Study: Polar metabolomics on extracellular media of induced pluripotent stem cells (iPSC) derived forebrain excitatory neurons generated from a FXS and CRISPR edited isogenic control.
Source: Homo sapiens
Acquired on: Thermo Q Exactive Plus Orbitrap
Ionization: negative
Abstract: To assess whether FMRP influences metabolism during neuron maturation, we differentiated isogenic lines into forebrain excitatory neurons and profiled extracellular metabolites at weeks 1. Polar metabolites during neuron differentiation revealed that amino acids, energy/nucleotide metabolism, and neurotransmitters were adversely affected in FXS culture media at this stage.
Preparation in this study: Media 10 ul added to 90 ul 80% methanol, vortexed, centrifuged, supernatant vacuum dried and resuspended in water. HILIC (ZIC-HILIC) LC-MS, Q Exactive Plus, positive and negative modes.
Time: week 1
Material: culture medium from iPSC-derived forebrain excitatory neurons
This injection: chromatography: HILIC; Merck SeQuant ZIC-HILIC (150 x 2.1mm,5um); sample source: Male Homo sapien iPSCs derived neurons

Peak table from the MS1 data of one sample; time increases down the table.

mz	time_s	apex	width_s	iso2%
194.056	22	4.5e4	10	-
71.012	22	4.4e4	10	-
217.109	22	4.4e4	10	-
94.037	24	4.7e4	22	-
136.998	25	4.2e4	6	-
99.925	25	4.2e4	7	-
117.020	27	2.6e5	13	-
106.036	27	1.1e5	19	-
199.098	27	6.1e4	31	-
171.030	27	5.7e4	28	-
204.052	27	5.2e4	13	-
85.003	27	4.6e4	10	-
198.041	27	4.5e4	6	-
122.966	27	4.5e4	10	-
219.052	27	4.5e4	6	-
158.081	27	3.8e4	9	-
181.072	27	3.2e4	7	-
144.044	28	5.2e4	13	-
107.039	28	4.3e4	6	-
91.012	28	3.8e4	12	-
83.032	30	5.6e4	31	-
110.071	30	5.4e4	25	-
163.070	30	5.4e4	45	-
163.025	30	5.0e4	6	-
151.014	30	3.9e4	9	-
248.115	30	3.2e4	4	-
190.081	31	5.6e4	17	-
171.102	31	4.5e4	29	-
188.046	31	4.1e4	6	-
163.050	33	4.1e4	17	-
178.081	33	4.0e4	29	-
117.020	34	3.0e5	12	-
93.044	34	1.2e5	41	-
207.052	34	6.7e4	16	-
173.065	34	5.5e4	15	-
214.092	34	4.9e4	9	-
126.055	34	4.6e4	35	-
174.049	34	3.6e4	7	-
92.974	34	3.4e4	6	-
127.014	36	6.0e4	13	-
152.082	36	5.9e4	33	-
95.979	36	5.2e4	89	-
217.109	36	4.2e4	6	-
90.970	36	4.1e4	12	-
185.070	36	4.0e4	6	-
122.966	37	4.1e4	6	-
166.025	37	4.0e4	7	-
119.975	37	3.5e4	19	-
137.939	37	3.4e4	6	-
136.039	37	3.3e4	12	-
99.055	38	6.8e4	47	-
204.052	38	4.0e4	10	-
164.890	38	3.4e4	13	-
191.118	41	3.2e4	7	-
125.054	43	4.9e4	7	-
85.039	43	4.4e4	6	-
106.075	43	4.4e4	6	-
151.014	43	4.4e4	7	-
178.025	43	4.1e4	6	-
90.970	44	4.2e4	9	-
151.039	44	4.0e4	6	-
130.050	44	3.6e4	19	-
112.984	46	4.7e4	25	-
128.071	46	3.6e4	7	-
135.044	47	4.7e4	19	-
175.098	47	4.4e4	7	-
233.068	49	4.1e4	6	-
143.070	49	4.0e4	16	-
107.031	50	4.4e4	7	-
188.065	50	4.2e4	6	-
163.025	50	4.0e4	12	-
108.027	50	3.9e4	7	-
185.154	50	3.7e4	7	-
113.023	50	3.7e4	7	-
129.045	53	5.7e4	15	-
93.019	53	4.7e4	10	-
117.020	55	2.6e5	12	-
153.066	55	5.9e4	15	-
171.030	55	5.8e4	12	-
198.042	55	5.7e4	10	-
190.081	55	5.5e4	17	-
136.998	55	5.4e4	25	-
110.071	55	5.3e4	17	-
93.027	55	5.2e4	7	-
144.044	55	5.2e4	28	-
174.086	55	5.1e4	13	-
284.127	55	5.1e4	7	-
194.056	55	4.9e4	39	-
211.081	55	4.8e4	25	-
188.046	55	4.5e4	16	-
217.109	55	4.5e4	7	-
148.014	55	4.3e4	13	-
85.039	55	4.3e4	15	-
151.039	55	4.3e4	10	-
203.076	55	4.3e4	6	-
174.049	55	3.8e4	7	-
171.102	56	5.4e4	17	-
167.045	56	4.3e4	6	-
165.030	56	3.5e4	7	-
135.044	57	4.7e4	9	-
90.970	59	4.2e4	13	-
137.940	62	4.7e4	28	-
179.093	62	4.2e4	7	-
254.076	62	3.7e4	15	-
117.020	63	1.8e5	6	-
99.055	63	5.6e4	63	-
206.068	63	5.4e4	20	-
182.056	63	4.9e4	15	-
143.070	63	4.6e4	12	-
128.071	63	4.0e4	7	-
165.018	63	3.7e4	13	-
82.048	63	3.7e4	7	-
178.081	63	3.5e4	7	-
136.998	65	7.9e4	16	-
172.957	66	7.2e4	111	-
94.037	68	4.5e4	25	-
174.030	69	5.6e4	51	-
232.120	69	4.1e4	9	-
307.143	69	3.2e4	4	-
117.020	71	2.9e5	38	-
174.041	71	8.1e4	77	-
215.068	71	7.9e4	28	-
186.041	71	7.7e4	62	-
181.051	71	7.6e4	77	-
129.045	71	7.1e4	12	-
148.070	71	7.0e4	41	-
174.086	71	6.7e4	23	-
168.041	71	6.4e4	16	-
208.062	71	6.3e4	49	-
112.003	71	6.0e4	65	-
206.068	71	5.7e4	26	-
178.025	71	5.5e4	22	-
181.072	71	5.4e4	7	-
214.092	71	5.4e4	22	-
85.039	71	5.1e4	10	-
103.029	71	5.1e4	16	-
162.041	71	4.3e4	12	-
242.116	71	3.5e4	6	-
164.065	72	8.5e4	49	-
215.105	72	7.9e4	65	-
192.088	72	7.1e4	41	-
175.098	72	6.9e4	29	-
93.027	72	6.7e4	29	-
190.081	72	6.7e4	9	-
72.992	72	6.6e4	29	-
168.077	72	6.5e4	9	-
216.052	72	6.5e4	61	-
171.030	72	6.3e4	15	-
163.069	72	5.8e4	20	-
185.070	72	5.6e4	12	-
163.025	72	5.1e4	12	-
173.065	72	5.0e4	25	-
133.014	72	4.7e4	6	-
108.027	72	4.5e4	19	-
85.003	72	4.5e4	12	-
77.013	72	4.4e4	7	-
202.109	72	4.3e4	22	-
166.025	72	4.1e4	10	-
279.112	72	3.8e4	4	-
244.095	72	3.8e4	4	-
156.041	72	3.6e4	6	-
228.100	72	3.5e4	10	-
122.054	73	9.6e4	35	-
170.072	73	7.9e4	77	-
93.019	73	7.9e4	9	-
124.014	73	7.7e4	33	-
186.067	73	7.0e4	60	-
109.051	73	6.9e4	20	-
152.082	73	6.8e4	36	-
127.014	73	6.2e4	9	-
153.066	73	5.4e4	25	-
163.050	73	4.9e4	55	-
154.025	73	4.4e4	29	-
268.132	73	3.6e4	4	-
122.043	73	3.3e4	7	-
134.059	75	6.9e4	42	-
145.059	75	6.0e4	44	-
125.054	75	5.0e4	29	-
130.929	75	4.9e4	17	-
106.075	75	3.9e4	6	-
229.120	75	3.6e4	4	-
125.071	76	7.9e4	48	-
215.057	76	7.6e4	36	-
180.041	76	7.1e4	92	-
192.077	76	7.0e4	61	-
76.987	76	6.9e4	20	-
110.071	76	6.5e4	10	-
147.075	76	6.0e4	13	-
179.093	76	5.3e4	16	-
135.044	76	4.4e4	7	-
203.076	76	4.4e4	13	-
214.092	78	5.0e4	12	-
128.071	78	4.2e4	6	-
136.039	79	3.6e4	7	-
167.045	81	4.9e4	16	-
112.984	81	4.0e4	7	-
85.998	81	3.9e4	13	-
247.095	81	3.3e4	4	-
204.052	82	5.2e4	10	-
99.925	82	3.6e4	12	-
